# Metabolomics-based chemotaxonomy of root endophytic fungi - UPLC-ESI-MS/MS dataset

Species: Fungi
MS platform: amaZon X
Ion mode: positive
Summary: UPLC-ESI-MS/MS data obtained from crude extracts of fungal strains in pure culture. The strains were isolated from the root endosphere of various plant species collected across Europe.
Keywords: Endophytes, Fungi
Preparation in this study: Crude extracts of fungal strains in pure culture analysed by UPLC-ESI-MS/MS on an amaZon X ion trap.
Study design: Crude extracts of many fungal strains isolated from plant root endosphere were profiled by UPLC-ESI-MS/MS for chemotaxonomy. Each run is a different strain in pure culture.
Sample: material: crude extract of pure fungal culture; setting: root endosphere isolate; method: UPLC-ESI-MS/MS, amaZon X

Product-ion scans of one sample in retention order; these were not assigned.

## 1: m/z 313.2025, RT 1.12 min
109.051 59
133.045 25
179.098 29
199.959 23
209.084 22
212.094 24
219.091 24
225.051 33
227.146 52
228.059 44
229.080 26
243.060 22
267.216 100
268.135 33
292.978 34
294.147 36
295.100 63
296.139 44

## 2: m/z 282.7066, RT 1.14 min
107.117 7
109.100 8
111.097 15
121.104 7
135.057 21
149.121 24
152.128 7
156.122 10
163.164 19
170.071 8
177.142 15
198.994 6
245.065 7
247.200 89
248.220 16
263.079 11
265.207 100
266.246 16

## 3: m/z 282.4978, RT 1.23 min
109.114 7
111.111 9
121.115 8
135.088 18
136.139 8
149.120 11
151.083 9
163.069 18
166.118 7
177.145 13
183.023 6
191.107 9
247.180 100
248.179 23
263.163 8
264.220 8
265.187 69
266.171 7

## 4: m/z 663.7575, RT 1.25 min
335.069 9
337.077 7
382.109 7
495.232 44
496.149 9
524.011 8
551.258 78
551.424 10
552.305 37
553.317 7
555.928 7
567.241 6
607.327 100
607.587 8
608.273 31
626.120 6
643.660 7
647.122 6

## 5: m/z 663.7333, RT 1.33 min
333.164 8
495.182 15
496.212 14
551.279 55
551.557 4
551.827 4
552.248 32
607.320 100
608.237 14
608.581 7
609.298 6
618.982 4
625.139 5
626.681 5
626.964 5
642.055 5
645.647 4
649.217 4

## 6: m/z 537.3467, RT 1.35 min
183.959 53
265.897 79
308.159 65
321.837 49
353.366 42
407.106 50
450.119 51
456.053 72
463.183 63
472.209 73
476.122 90
483.147 42
490.006 43
500.866 51
507.146 61
517.931 54
519.936 100
520.985 47

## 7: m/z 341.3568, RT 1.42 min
122.944 33
186.116 34
215.125 39
260.084 36
282.066 62
282.310 74
285.323 35
292.178 39
294.981 39
296.147 35
297.090 41
304.211 35
307.116 39
309.198 49
322.053 100
323.710 35
324.223 57
324.907 39

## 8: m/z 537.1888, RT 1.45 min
204.928 69
332.022 57
427.428 53
431.838 49
462.027 55
472.743 50
474.834 82
492.867 44
497.357 66
501.709 66
502.103 78
516.842 72
517.851 100
518.123 62
519.798 71
520.933 47
521.273 61
532.491 57

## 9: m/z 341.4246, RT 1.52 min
109.115 19
123.124 17
133.102 21
137.053 40
164.178 15
184.928 16
225.210 16
248.243 19
248.898 29
285.123 15
298.991 21
306.178 25
310.960 16
312.182 57
314.928 16
322.171 100
322.711 22
324.898 14

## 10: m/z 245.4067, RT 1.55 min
107.021 37
120.067 50
130.022 11
175.021 7
185.182 54
186.122 37
196.991 40
199.131 100
200.109 35
203.209 25
209.017 17
216.933 47
217.150 42
218.084 37
221.804 17
226.051 9
227.126 99
242.802 11

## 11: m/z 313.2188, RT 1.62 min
109.077 19
112.932 21
135.104 39
149.108 24
157.140 23
171.202 21
187.110 21
211.183 19
227.159 27
228.061 35
228.199 17
231.177 16
237.187 16
239.036 35
243.023 16
267.154 100
294.932 17
296.186 31

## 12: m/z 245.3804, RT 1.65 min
119.084 27
119.998 66
144.053 18
152.050 21
158.985 61
163.084 24
171.070 26
174.959 22
188.834 18
195.084 19
199.141 91
202.959 32
207.928 23
217.095 66
223.022 26
227.037 100
227.153 25
227.834 19

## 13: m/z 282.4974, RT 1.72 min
109.116 5
121.066 10
123.128 9
125.115 5
133.030 23
135.120 15
137.077 7
151.154 13
163.126 17
165.193 6
177.077 27
195.141 6
212.184 5
239.075 11
247.185 100
248.189 11
265.214 63
266.176 15

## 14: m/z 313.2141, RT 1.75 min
109.128 50
123.157 20
159.086 20
189.134 22
191.959 27
197.139 33
211.107 27
219.112 35
226.054 23
228.116 41
237.117 19
253.098 23
257.166 51
267.133 100
295.172 74
296.073 52
296.311 30
297.160 79

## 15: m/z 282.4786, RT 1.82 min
109.108 11
111.094 8
121.106 9
125.024 8
133.018 40
135.129 14
137.145 8
149.097 12
151.060 8
163.085 15
177.056 33
191.062 7
239.128 9
247.187 81
248.167 11
264.076 7
265.208 100
266.182 25

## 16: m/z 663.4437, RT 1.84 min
334.182 10
383.952 5
442.955 5
495.292 22
496.184 15
501.866 5
543.366 5
551.247 94
552.218 37
607.264 100
608.200 25
608.530 6
626.790 8
644.163 8
644.629 5
644.890 5
645.783 10
661.879 7

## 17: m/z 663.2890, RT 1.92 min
268.803 8
382.011 6
432.022 8
495.178 48
496.090 8
498.680 7
533.883 9
551.274 100
552.288 26
554.241 7
600.399 9
605.867 7
606.832 13
607.278 96
607.412 20
608.268 19
623.262 8
643.901 8

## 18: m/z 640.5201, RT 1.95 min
196.047 69
214.025 84
304.116 53
310.066 86
336.176 61
362.836 50
385.084 69
519.084 51
558.976 52
576.178 100
579.912 61
601.116 89
602.678 51
603.773 58
621.232 55
621.925 56
623.116 52
623.803 62

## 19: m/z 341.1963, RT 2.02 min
109.144 36
110.994 46
212.836 24
218.241 29
247.184 36
258.116 52
263.147 31
265.211 59
272.936 82
282.241 100
284.334 27
285.095 36
312.243 37
322.040 37
322.741 23
324.022 22
325.160 33
326.051 21

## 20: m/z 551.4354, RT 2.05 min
268.147 44
460.747 65
460.903 46
477.296 71
478.150 91
481.882 81
489.897 80
498.366 82
505.393 44
509.210 65
515.183 47
516.054 90
519.116 72
521.116 51
522.984 100
525.247 77
528.843 57
533.603 49

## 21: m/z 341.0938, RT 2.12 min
116.016 61
123.116 24
142.928 24
176.991 55
223.071 28
265.138 41
266.115 33
267.115 28
269.169 36
272.834 29
282.305 52
298.897 29
321.140 40
322.299 100
326.116 33
327.963 22
333.835 26
337.806 28

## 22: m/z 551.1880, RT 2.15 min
361.272 51
423.210 39
466.162 53
469.397 31
474.959 39
476.928 53
481.585 57
492.820 32
507.210 28
510.028 45
512.210 29
513.804 42
514.881 45
532.066 40
533.180 100
533.783 30
534.406 29
540.642 56

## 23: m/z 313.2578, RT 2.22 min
109.132 72
123.123 34
135.021 27
151.112 24
172.128 29
209.103 20
225.084 17
227.047 27
228.130 30
257.015 22
257.240 30
265.932 17
266.152 24
267.184 99
294.838 20
295.056 26
295.300 36
297.044 100

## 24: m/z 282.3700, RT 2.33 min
107.030 6
109.141 9
111.101 11
123.130 11
133.072 7
135.096 20
137.086 7
139.118 9
143.061 6
163.100 9
165.172 7
177.151 11
191.123 12
245.110 9
247.158 100
263.188 11
265.212 73
266.183 12

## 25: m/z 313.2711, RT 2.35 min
109.099 54
123.061 24
131.011 27
176.978 33
199.209 20
211.107 23
227.089 48
228.111 59
237.128 25
239.229 23
253.130 58
257.233 85
267.101 100
269.088 21
277.185 25
295.039 65
296.099 24
297.067 58

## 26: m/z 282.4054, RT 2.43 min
107.009 7
111.113 10
121.073 7
135.102 14
149.128 18
163.082 15
166.943 7
191.154 7
195.129 8
198.109 12
205.113 7
212.228 8
245.171 20
247.195 100
248.200 10
263.173 15
265.186 80
266.227 20

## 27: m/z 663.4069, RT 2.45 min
332.991 8
335.025 6
393.022 6
494.554 7
495.234 20
496.228 16
511.179 7
535.334 5
549.225 6
551.198 57
552.331 22
563.775 8
597.071 12
607.287 100
608.306 27
617.988 7
623.027 6
646.124 6

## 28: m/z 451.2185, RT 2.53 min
133.061 24
169.027 15
177.033 39
212.845 17
226.774 21
237.018 100
256.997 29
301.927 16
318.995 29
345.132 15
364.772 20
389.119 32
415.149 15
422.678 28
428.741 15
432.089 37
433.161 21
433.866 23

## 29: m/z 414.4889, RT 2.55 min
174.834 24
176.053 22
220.095 81
236.959 25
264.080 100
285.147 20
301.036 20
308.129 57
338.129 27
352.174 75
374.053 25
374.835 25
393.410 23
394.986 28
396.038 20
397.013 25
397.342 19
412.064 19

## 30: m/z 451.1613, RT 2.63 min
133.078 79
168.959 72
200.214 43
256.962 70
301.005 73
335.804 32
341.091 35
344.945 100
363.038 55
366.116 32
375.960 35
388.901 51
403.990 48
414.052 34
415.115 38
428.336 52
432.050 36
433.159 65

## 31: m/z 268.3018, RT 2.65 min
154.955 41
167.116 36
171.021 29
188.928 32
189.153 33
193.116 23
209.082 49
211.117 69
215.084 31
219.788 79
225.105 35
225.960 47
233.053 42
248.183 51
249.022 100
251.041 54
251.222 45
252.928 26

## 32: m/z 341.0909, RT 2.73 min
121.147 31
149.095 43
176.115 35
185.084 26
223.053 40
232.116 22
236.990 34
247.149 22
248.310 51
282.301 100
283.016 42
284.242 31
304.087 26
321.239 50
322.070 35
322.866 36
323.058 49
326.896 23

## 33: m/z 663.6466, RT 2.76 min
321.073 8
334.167 14
453.129 8
495.209 24
496.214 13
549.139 8
551.282 100
552.285 52
553.400 10
598.897 7
600.488 10
607.279 69
607.418 11
608.266 45
608.683 7
610.181 8
624.493 7
646.150 10

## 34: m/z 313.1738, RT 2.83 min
109.113 33
139.009 60
149.063 28
176.979 20
213.154 22
239.092 36
250.975 100
252.020 53
257.139 45
267.078 50
267.265 17
268.037 37
277.195 23
293.859 34
295.179 56
296.240 27
297.204 20
308.959 17

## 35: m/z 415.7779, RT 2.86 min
154.003 11
171.995 10
177.072 14
220.054 15
227.178 14
228.070 61
241.170 12
245.099 100
246.068 11
310.242 10
323.042 21
384.085 20
390.317 15
396.098 44
397.161 25
399.158 11
405.437 11
413.813 10

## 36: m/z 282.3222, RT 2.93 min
107.140 8
111.097 8
135.162 16
137.110 8
139.172 9
149.090 23
151.122 8
153.061 10
163.134 19
177.142 14
181.094 8
191.172 11
245.203 9
247.235 100
263.212 10
265.177 67
265.318 8
266.143 8

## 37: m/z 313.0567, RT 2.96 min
107.088 14
144.872 17
171.097 25
195.070 20
197.110 18
219.144 19
227.067 28
228.253 22
239.111 18
251.049 100
253.042 44
257.054 48
267.139 78
268.056 39
281.000 18
293.983 20
295.122 15
296.124 20

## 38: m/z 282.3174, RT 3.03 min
107.071 17
114.025 7
125.052 8
135.142 14
149.128 27
153.183 11
163.137 18
165.142 7
177.155 11
191.157 12
227.066 9
245.110 8
247.196 100
248.216 19
263.019 15
263.194 10
265.181 87
266.214 15

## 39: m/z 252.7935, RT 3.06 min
106.990 6
121.083 7
156.897 15
157.091 12
174.209 10
176.990 6
202.959 10
209.045 50
209.259 9
210.053 23
214.983 45
219.178 7
233.018 100
234.048 14
234.943 33
235.119 7
238.991 10
250.960 10

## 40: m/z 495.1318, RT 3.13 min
215.022 34
228.022 53
231.084 87
337.022 49
343.133 36
349.148 57
435.020 37
437.461 77
442.119 36
450.881 100
455.431 40
456.678 57
457.459 33
458.979 41
476.006 75
476.202 56
476.977 33
492.022 44

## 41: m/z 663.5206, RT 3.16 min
299.991 7
308.960 5
334.144 7
383.074 8
495.294 24
496.252 15
551.292 76
551.842 5
552.290 14
558.897 7
589.129 8
607.298 100
608.246 24
609.306 10
614.013 7
623.724 9
627.283 6
644.090 9

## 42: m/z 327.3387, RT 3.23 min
133.066 100
134.043 8
177.038 38
221.034 15
239.091 19
283.176 13
309.130 3

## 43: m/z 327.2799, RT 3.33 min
133.120 100
133.933 17
135.053 6
177.089 12
177.890 9
221.066 16
222.058 7
235.991 9
239.081 10
264.115 6
281.969 11
283.102 12
284.167 9
307.178 11
307.996 12
309.233 8
311.244 11
323.241 12

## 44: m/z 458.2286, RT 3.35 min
132.122 4
176.080 5
220.118 60
221.105 15
264.130 100
265.135 10
308.172 75
309.193 13
310.266 5
338.155 5
352.142 15
383.158 3
396.225 14
397.206 6
414.010 4
439.242 4
439.972 5

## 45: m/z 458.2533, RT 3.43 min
132.106 22
176.042 19
220.121 75
221.207 20
225.991 26
264.142 100
308.108 54
309.181 18
338.164 27
339.013 20
344.133 18
364.709 21
368.121 29
396.080 19
412.133 23
427.459 18
440.044 46
441.078 37

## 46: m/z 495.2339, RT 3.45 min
168.989 94
177.001 62
223.033 56
257.042 97
301.022 100
308.994 38
311.945 38
335.274 38
346.075 37
360.011 48
396.995 37
434.272 36
448.041 50
451.048 56
477.206 42
477.804 46
478.962 36
484.274 53

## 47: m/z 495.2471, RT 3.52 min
309.031 100
311.043 66
354.951 57
370.933 51
379.835 57
423.944 69
431.058 53
432.974 77
434.023 50
449.334 52
449.995 56
451.160 51
458.995 69
475.777 91
477.086 53
477.984 76
478.150 76
479.156 73

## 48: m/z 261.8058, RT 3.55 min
126.046 23
145.097 11
170.146 5
174.053 7
182.990 16
183.897 9
185.053 6
197.006 29
197.834 6
199.052 7
200.977 11
209.022 9
215.027 17
228.058 9
233.004 12
243.030 100
243.909 18
245.022 8

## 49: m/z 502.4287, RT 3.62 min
176.084 34
220.082 45
221.176 9
246.101 4
262.994 4
264.141 95
265.141 10
308.164 100
308.967 5
309.168 11
352.214 55
353.204 18
396.177 73
397.231 13
408.929 4
440.192 5
483.329 5
484.100 8

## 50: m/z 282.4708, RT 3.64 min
111.056 7
125.034 10
135.120 11
139.089 12
149.130 28
151.112 6
163.201 20
177.105 17
181.085 6
191.189 15
211.140 7
223.087 18
247.220 100
248.208 23
262.937 11
263.208 9
263.960 14
265.238 85

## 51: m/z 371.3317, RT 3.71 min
133.060 100
134.112 4
175.208 5
177.010 73
221.073 16
239.281 4
260.202 3
265.021 9
283.148 36
284.065 6
327.159 22
328.073 6
349.077 4
353.076 10
353.288 4
354.129 5
355.080 5

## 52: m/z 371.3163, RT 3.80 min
133.066 55
177.083 100
178.959 39
190.866 47
194.991 22
239.209 22
254.015 25
283.090 42
291.053 28
302.115 24
326.137 26
327.122 38
334.026 56
348.994 45
352.043 66
353.040 37
354.993 23
355.995 22

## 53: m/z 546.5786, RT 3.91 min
263.059 33
264.052 4
307.056 100
308.096 13
352.129 4
396.212 3

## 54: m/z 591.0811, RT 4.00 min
264.121 9
305.073 9
306.077 4
307.028 100
308.123 43
309.032 6
337.000 4
352.187 24
353.240 6
396.204 12
484.202 4
544.179 3
556.139 4
573.010 5
574.059 4

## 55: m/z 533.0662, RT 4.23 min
177.038 13
188.996 9
215.094 20
221.077 9
239.103 18
249.089 9
277.127 13
278.971 13
283.096 13
293.049 13
295.050 11
336.093 9
402.137 100
403.116 20
445.224 9
489.234 22
490.101 16
515.120 9

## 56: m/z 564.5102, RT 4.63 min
277.118 5
279.059 11
280.036 5
281.073 9
282.086 5
307.034 38
308.049 7
309.020 9
321.056 8
435.313 9
472.988 6
500.023 5
527.151 6
529.070 6
545.071 15
546.105 18
547.224 100
548.233 41

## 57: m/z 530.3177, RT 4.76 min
221.066 11
278.945 15
291.028 10
414.969 100
415.956 26
438.935 13
453.954 27
455.005 81
456.047 20
466.012 10
471.986 67
472.961 13
478.963 40
494.006 72
494.948 24
511.996 86
513.005 59
514.019 10

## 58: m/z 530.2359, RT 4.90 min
249.014 31
265.075 100
287.046 40
289.058 57
290.107 23
291.051 93
293.102 34
305.035 83
398.169 54
414.939 26
416.973 35
454.961 34
472.013 28
473.077 38
494.010 30
512.017 48
513.124 55
514.044 41

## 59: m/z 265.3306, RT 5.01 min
137.056 8
139.053 7
146.986 5
166.989 8
168.066 80
195.016 13
203.106 25
205.046 23
219.064 6
220.109 6
221.022 6
223.072 100
223.905 12
224.051 7
224.963 6
237.065 9
246.081 12
246.983 10

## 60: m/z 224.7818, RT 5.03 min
104.953 4
144.991 7
147.051 26
151.114 4
153.027 5
161.109 4
165.063 12
173.025 4
177.041 16
178.098 4
179.052 33
181.037 13
183.044 4
191.109 12
191.958 14
205.038 100
206.026 13
207.046 25

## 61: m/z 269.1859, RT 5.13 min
111.078 8
139.078 12
141.051 45
165.078 11
174.970 8
179.102 6
181.056 8
191.103 6
195.091 5
201.097 11
205.055 13
207.052 54
209.041 57
219.056 18
225.096 42
233.052 25
251.074 100
252.107 9

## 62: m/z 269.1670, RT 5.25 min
111.108 12
139.040 13
141.020 35
165.062 19
175.101 8
179.084 10
181.066 11
183.015 9
185.055 31
191.136 6
205.063 13
207.057 57
209.069 79
219.071 24
225.067 49
233.073 38
251.060 100
252.083 8

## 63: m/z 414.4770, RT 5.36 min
133.118 20
145.057 15
157.133 25
181.150 14
203.116 13
232.854 11
244.928 11
269.062 20
292.774 10
343.186 41
344.213 19
377.101 17
395.115 68
396.275 100
397.172 42
398.246 35
398.393 14
399.324 22

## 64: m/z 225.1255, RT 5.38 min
113.047 10
139.120 8
147.078 20
149.038 11
152.108 11
165.064 40
172.993 9
175.134 11
176.970 13
179.086 53
181.021 20
182.054 9
191.068 21
192.148 12
193.026 16
205.028 100
206.022 9
207.076 70

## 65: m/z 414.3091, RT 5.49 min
164.048 6
235.065 4
377.112 3
394.277 17
395.194 27
396.232 6
397.164 9
404.655 3
412.287 100

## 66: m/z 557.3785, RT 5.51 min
227.025 6
271.024 4
275.077 4
287.120 4
289.078 100
290.050 10
291.043 76
292.050 11
305.145 10
319.104 4
333.081 4
512.151 4
520.729 5
527.210 6
538.241 5
539.161 12
541.108 6
546.806 5

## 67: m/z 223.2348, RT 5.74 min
111.078 4
122.014 4
147.060 11
177.074 6
178.993 7
181.037 100
191.072 12
195.095 3
205.038 19

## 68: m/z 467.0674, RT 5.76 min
244.989 100
246.087 22
258.996 21
295.008 39
404.004 17
406.033 19
419.185 17
421.101 26
422.193 21
424.217 16
431.149 30
433.128 33
437.025 24
447.191 75
448.162 63
449.140 98
450.150 49
451.125 20

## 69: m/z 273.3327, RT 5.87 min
124.101 37
134.060 19
143.053 15
156.053 14
198.217 28
198.929 17
209.022 16
210.928 29
211.097 45
212.054 17
225.086 18
229.028 100
230.009 19
242.993 36
244.084 14
251.085 14
252.985 76
254.928 20

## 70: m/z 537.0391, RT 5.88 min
271.057 7
273.081 66
274.090 7
287.052 100
288.042 15

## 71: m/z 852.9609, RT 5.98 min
398.314 32
399.282 4
560.376 5
706.410 100
707.419 50
708.425 13

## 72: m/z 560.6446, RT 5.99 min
161.084 4
197.190 5
259.148 4
291.085 16
307.084 3
380.338 16
381.317 4
398.321 100
399.278 29
400.281 4
415.460 4
436.023 4

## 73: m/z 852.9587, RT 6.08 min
380.257 3
398.301 18
399.323 5
587.000 4
706.434 100
707.370 36
708.398 9

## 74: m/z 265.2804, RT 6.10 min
139.061 12
175.133 5
177.111 5
191.101 6
203.083 100
204.082 9
219.102 5
247.047 81
248.048 8
